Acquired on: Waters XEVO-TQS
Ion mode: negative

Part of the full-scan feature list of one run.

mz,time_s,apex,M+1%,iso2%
478.851,225,2.6e6,-,-
282.582,225,2.2e6,-,-
129.637,225,2.1e6,-,-
478.979,225,2.0e6,-,-
498.503,225,2.0e6,-,-
115.296,225,1.7e6,-,-
265.105,225,1.5e6,-,-
256.526,225,1.2e6,-,-
255.118,228,8.7e6,-,-
255.054,228,7.9e6,-,-
450.109,228,6.5e6,-,-
477.763,228,4.8e6,-,-
477.891,228,4.8e6,-,-
130.085,228,4.4e6,-,-
114.656,228,4.0e6,-,-
147.179,228,3.2e6,-,-
129.765,228,2.8e6,-,-
256.142,228,2.4e6,-,-
119.137,228,2.2e6,-,-
283.990,228,1.9e6,-,-
240.970,228,1.8e6,-,-
136.104,228,1.7e6,-,-
118.817,228,1.7e6,-,-
94.872,228,1.7e6,-,-
241.226,228,1.4e6,-,-
325.217,228,1.4e6,-,-
117.281,228,1.3e6,-,-
256.462,228,1.3e6,-,-
498.247,228,1.2e6,-,-
576.340,228,1.2e6,-,-
284.502,228,1.1e6,-,-
267.089,228,1.1e6,-,-
151.085,230,5.8e6,-,-
61.451,230,2.6e6,-,-
94.680,230,2.3e6,-,-
284.118,230,2.0e6,-,-
119.265,230,1.9e6,-,-
95.256,230,1.9e6,-,-
119.073,230,1.9e6,-,-
118.625,230,1.9e6,-,-
451.582,230,1.8e6,-,-
135.847,230,1.8e6,-,-
137.192,230,1.7e6,-,-
267.218,230,1.1e6,-,-
170.932,230,9.8e5,-,-
114.592,233,5.4e6,-,-
61.707,233,5.4e6,-,-
130.149,233,4.5e6,-,-
130.021,233,3.8e6,-,-
146.923,233,2.8e6,-,-
478.723,233,2.5e6,-,-
256.270,233,2.3e6,-,-
283.862,233,1.9e6,-,-
479.427,233,1.8e6,-,-
95.064,233,1.8e6,-,-
479.107,233,1.7e6,-,-
126.180,233,1.5e6,-,-
94.936,233,1.4e6,-,-
399.091,233,1.3e6,-,-
168.947,233,1.2e6,-,-
399.475,233,1.2e6,-,-
325.153,233,9.7e5,-,-
266.577,233,8.8e5,-,-
114.784,236,5.1e6,-,-
498.823,236,2.5e6,-,-
398.899,236,2.0e6,-,-
172.980,236,1.8e6,-,-
283.926,236,1.7e6,-,-
398.771,236,1.4e6,-,-
136.680,236,1.2e6,-,-
94.616,236,1.2e6,-,-
269.266,236,1.1e6,-,-
632.476,236,9.7e5,-,-
136.616,238,1.7e6,-,-
147.244,238,1.3e6,-,-
241.418,238,1.2e6,-,-
135.143,238,1.1e6,-,-
253.326,238,1.1e6,-,-
498.631,241,1.8e6,-,-
160.624,241,1.1e6,-,-
498.375,241,9.0e5,-,-
114.848,244,4.4e6,-,-
59.914,244,1.4e6,-,-
255.822,246,2.3e6,-,-
123.555,246,2.2e6,-,-
499.143,246,1.8e6,-,-
118.753,246,1.4e6,-,-
62.027,249,6.6e6,-,-
62.155,249,5.7e6,-,-
62.219,251,4.8e6,-,-
61.515,251,4.6e6,-,-
203.262,251,2.7e6,-,-
201.726,251,2.5e6,-,-
203.198,251,2.4e6,-,-
123.491,251,2.1e6,-,-
146.603,251,2.0e6,-,-
283.798,251,1.8e6,-,-
200.765,254,7.4e6,-,-
283.734,254,2.4e6,-,-
203.134,254,2.2e6,-,-
